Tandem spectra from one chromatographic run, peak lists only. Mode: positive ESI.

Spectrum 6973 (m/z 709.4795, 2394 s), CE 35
M/Z: 691.522, 611.169, 597.493, 596.477, 595.340
abundance: 3.61, 2.23, 100.00, 23.91, 3.02

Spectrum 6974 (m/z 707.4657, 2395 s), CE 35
M/Z: 689.569, 613.569, 595.575, 539.409
abundance: 5.81, 3.29, 100.00, 2.71

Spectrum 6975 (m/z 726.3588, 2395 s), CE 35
M/Z: 708.259, 645.600, 628.609, 627.455, 614.389, 613.389, 507.616, 499.446, 445.437, 415.671
abundance: 92.53, 37.72, 49.10, 79.83, 47.73, 100.00, 20.90, 24.41, 36.69, 21.14

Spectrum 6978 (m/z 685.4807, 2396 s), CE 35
M/Z: 656.456, 587.430, 573.412, 533.270, 459.312, 386.371, 324.403, 317.391, 263.231, 259.125
abundance: 13.32, 71.24, 100.00, 13.04, 19.82, 34.42, 25.27, 15.12, 18.38, 13.32

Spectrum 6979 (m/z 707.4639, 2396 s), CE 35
M/Z: 613.546, 609.413, 595.514, 539.781, 521.510, 503.448
abundance: 7.64, 2.22, 100.00, 2.01, 2.05, 2.58

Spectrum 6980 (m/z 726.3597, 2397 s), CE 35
M/Z: 680.565, 628.464, 627.583, 613.365, 596.655, 550.471, 470.534, 371.251, 370.339, 333.395
abundance: 30.98, 24.21, 52.98, 100.00, 19.97, 11.78, 11.61, 16.39, 13.12, 17.18

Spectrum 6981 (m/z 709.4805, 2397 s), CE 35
M/Z: 597.408
abundance: 100.00

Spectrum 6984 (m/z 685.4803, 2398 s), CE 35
M/Z: 668.803, 668.114, 667.341, 653.319, 649.546, 587.402, 573.543, 567.305, 465.033, 317.335
abundance: 13.66, 11.59, 41.67, 44.48, 16.67, 12.26, 100.00, 16.58, 13.53, 23.51

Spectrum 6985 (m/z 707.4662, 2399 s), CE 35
M/Z: 613.602, 609.431, 595.459, 577.416, 559.706, 521.509
abundance: 6.90, 5.28, 100.00, 2.39, 2.12, 2.02

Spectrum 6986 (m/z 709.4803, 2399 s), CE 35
M/Z: 691.450, 611.446, 597.442, 579.237
abundance: 5.53, 3.34, 100.00, 2.74

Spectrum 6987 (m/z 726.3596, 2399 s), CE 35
M/Z: 708.652, 707.709, 689.519, 685.827, 628.525, 627.462, 614.551, 613.529, 570.860, 317.330
abundance: 19.76, 23.95, 12.51, 17.13, 21.30, 37.82, 20.81, 100.00, 13.77, 26.39

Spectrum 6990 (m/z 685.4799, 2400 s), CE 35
M/Z: 667.675, 666.619, 658.641, 641.388, 639.431, 631.712, 587.955, 573.427, 511.574, 399.420
abundance: 25.32, 23.11, 24.68, 20.57, 9.98, 11.37, 17.91, 100.00, 11.13, 11.55

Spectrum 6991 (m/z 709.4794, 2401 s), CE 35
M/Z: 691.509, 611.587, 597.525, 596.653
abundance: 2.64, 2.49, 100.00, 14.34

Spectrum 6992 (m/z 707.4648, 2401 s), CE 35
M/Z: 675.450, 613.583, 609.324, 595.548, 573.365, 559.487, 539.467
abundance: 3.78, 8.05, 3.32, 100.00, 3.04, 2.73, 6.71

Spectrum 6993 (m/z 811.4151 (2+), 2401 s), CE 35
M/Z: 1165.619, 1164.640, 793.297, 788.526, 787.831, 737.033, 736.351, 722.602, 680.138, 666.506
abundance: 15.80, 18.09, 11.44, 20.23, 13.96, 100.00, 64.31, 16.36, 70.80, 12.84

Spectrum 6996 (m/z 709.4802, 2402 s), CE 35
M/Z: 691.367, 597.519, 596.514, 579.574
abundance: 3.93, 100.00, 13.75, 2.31

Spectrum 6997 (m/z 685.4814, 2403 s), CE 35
M/Z: 666.955, 625.188, 608.467, 587.387, 585.499, 573.344, 474.211, 473.415, 459.944, 393.061
abundance: 40.53, 26.12, 32.52, 35.55, 43.80, 100.00, 21.81, 28.76, 29.17, 22.73

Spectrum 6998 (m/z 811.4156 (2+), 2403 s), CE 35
M/Z: 1165.628, 1164.580, 1065.561, 793.267, 788.154, 737.460, 736.616, 680.964, 680.101, 666.042
abundance: 11.23, 15.56, 7.29, 8.15, 19.93, 15.17, 100.00, 9.09, 50.20, 11.47

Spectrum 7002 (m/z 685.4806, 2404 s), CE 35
M/Z: 653.447, 591.581, 587.477, 585.275, 573.302, 555.509, 475.446, 471.222, 405.130, 242.113
abundance: 26.20, 22.90, 79.44, 27.78, 100.00, 16.89, 17.65, 26.07, 17.13, 19.24

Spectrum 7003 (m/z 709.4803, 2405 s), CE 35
M/Z: 691.477, 597.392, 579.584
abundance: 2.14, 100.00, 2.70

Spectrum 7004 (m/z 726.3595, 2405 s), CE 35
M/Z: 627.338, 614.264, 613.451, 596.490, 595.243, 584.540, 583.133, 539.127, 371.926, 315.210
abundance: 96.39, 100.00, 77.29, 64.99, 57.18, 83.40, 44.09, 50.68, 54.30, 61.43

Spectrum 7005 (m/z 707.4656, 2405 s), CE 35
M/Z: 675.570, 627.636, 613.543, 609.256, 595.565, 553.580, 535.469
abundance: 2.80, 2.18, 7.14, 2.11, 100.00, 2.18, 3.05

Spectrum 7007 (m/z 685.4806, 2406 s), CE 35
M/Z: 666.995, 647.106, 639.256, 613.187, 587.487, 573.433, 473.291, 405.066, 335.285, 317.298
abundance: 42.38, 16.09, 15.43, 12.50, 15.23, 100.00, 16.33, 16.64, 16.24, 48.75

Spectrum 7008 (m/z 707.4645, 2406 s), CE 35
M/Z: 689.215, 675.612, 613.597, 609.654, 596.060, 595.428, 577.517, 521.396, 469.442, 447.456
abundance: 4.23, 2.18, 5.38, 3.56, 2.10, 100.00, 2.64, 3.17, 3.19, 3.16

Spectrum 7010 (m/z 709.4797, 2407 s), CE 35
M/Z: 691.547, 611.282, 597.502, 596.587, 595.416
abundance: 4.88, 3.21, 100.00, 10.13, 2.96

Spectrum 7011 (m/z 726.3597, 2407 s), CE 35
M/Z: 707.655, 627.412, 613.564, 612.790, 539.473, 514.295, 472.238, 465.497, 441.061, 334.118
abundance: 21.81, 100.00, 84.38, 38.45, 27.47, 23.63, 24.27, 27.95, 24.39, 49.85

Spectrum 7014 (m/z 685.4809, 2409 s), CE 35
M/Z: 667.376, 629.342, 587.584, 574.119, 573.472, 565.375, 472.203, 447.204, 317.365, 241.010
abundance: 46.24, 11.00, 51.46, 17.48, 100.00, 10.80, 9.84, 11.56, 16.55, 10.49

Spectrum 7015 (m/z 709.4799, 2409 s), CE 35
M/Z: 691.353, 614.544, 611.452, 597.576, 596.595, 595.688, 579.516, 561.682, 558.750, 522.991
abundance: 5.65, 2.61, 4.60, 100.00, 25.76, 3.92, 4.69, 3.15, 2.21, 2.42

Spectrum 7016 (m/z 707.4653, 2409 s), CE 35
M/Z: 689.117, 613.522, 609.451, 595.412, 577.435, 539.605, 521.322
abundance: 2.78, 5.02, 5.17, 100.00, 2.23, 2.46, 4.20

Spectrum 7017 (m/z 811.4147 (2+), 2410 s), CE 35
M/Z: 1165.675, 1164.673, 1065.579, 788.230, 737.502, 736.638, 723.161, 681.024, 680.088, 666.148
abundance: 10.50, 12.94, 6.54, 18.42, 15.73, 100.00, 7.67, 8.65, 41.94, 12.72

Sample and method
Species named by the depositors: Brassica oleracea var. capitata
Instrument: LTQ-FT (Thermo Fisher Scientific)
Sample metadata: cultivar: Satsukiou; organism: Brassica oleracea var. capitata; tissue: leaf
Dataset: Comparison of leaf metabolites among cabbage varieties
